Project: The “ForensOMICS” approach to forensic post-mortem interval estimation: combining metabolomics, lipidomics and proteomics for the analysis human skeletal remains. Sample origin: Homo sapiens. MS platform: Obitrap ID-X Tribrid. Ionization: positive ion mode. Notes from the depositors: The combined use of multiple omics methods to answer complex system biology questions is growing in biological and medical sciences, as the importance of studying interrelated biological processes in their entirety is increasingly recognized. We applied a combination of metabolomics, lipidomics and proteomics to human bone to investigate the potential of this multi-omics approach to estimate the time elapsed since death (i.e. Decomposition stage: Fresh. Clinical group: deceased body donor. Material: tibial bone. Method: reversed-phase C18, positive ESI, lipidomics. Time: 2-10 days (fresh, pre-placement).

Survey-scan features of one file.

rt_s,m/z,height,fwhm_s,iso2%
316,632.4955,9.6e5,11,-
316,978.7613,8.3e5,3,-
316,983.7168,7.3e5,3,-
316,985.7328,6.6e5,3,-
316,598.5053,6.0e5,5,-
316,801.5852,5.7e5,3,-
316,689.5248,5.5e5,3,-
318,556.4430,2.2e6,9,-
318,600.4694,1.9e6,7,-
318,571.4617,1.2e6,7,-
318,513.4206,7.8e5,6,-
318,684.5634,7.1e5,5,-
318,887.6109,7.1e5,6,-
318,670.2433,6.4e5,6,-
318,946.1549,6.1e5,3,-
318,877.6652,6.0e5,8,-
319,746.5642,2.0e6,7,-
319,644.4957,2.0e6,7,-
319,631.4918,2.0e6,13,-
319,629.4752,1.8e6,12,-
319,688.5218,1.4e6,8,-
319,615.4881,1.4e6,3,-
319,591.4993,1.4e6,18,-
319,920.6889,1.3e6,5,-
319,603.4607,1.2e6,7,-
319,527.4362,1.2e6,8,-
319,573.4890,1.0e6,10,-
319,732.5484,9.7e5,10,-
319,703.5408,8.7e5,7,-
319,817.6463,8.7e5,3,-
319,880.6162,8.5e5,7,-
319,844.5878,7.0e5,5,-
319,910.1259,6.5e5,3,-
319,469.3944,6.1e5,8,-
319,656.5328,5.5e5,3,-
319,640.5375,5.5e5,7,-
320,642.5316,8.2e5,10,-
320,592.5030,5.9e5,17,-
321,630.4792,8.4e5,11,-
321,647.4869,5.6e5,7,-
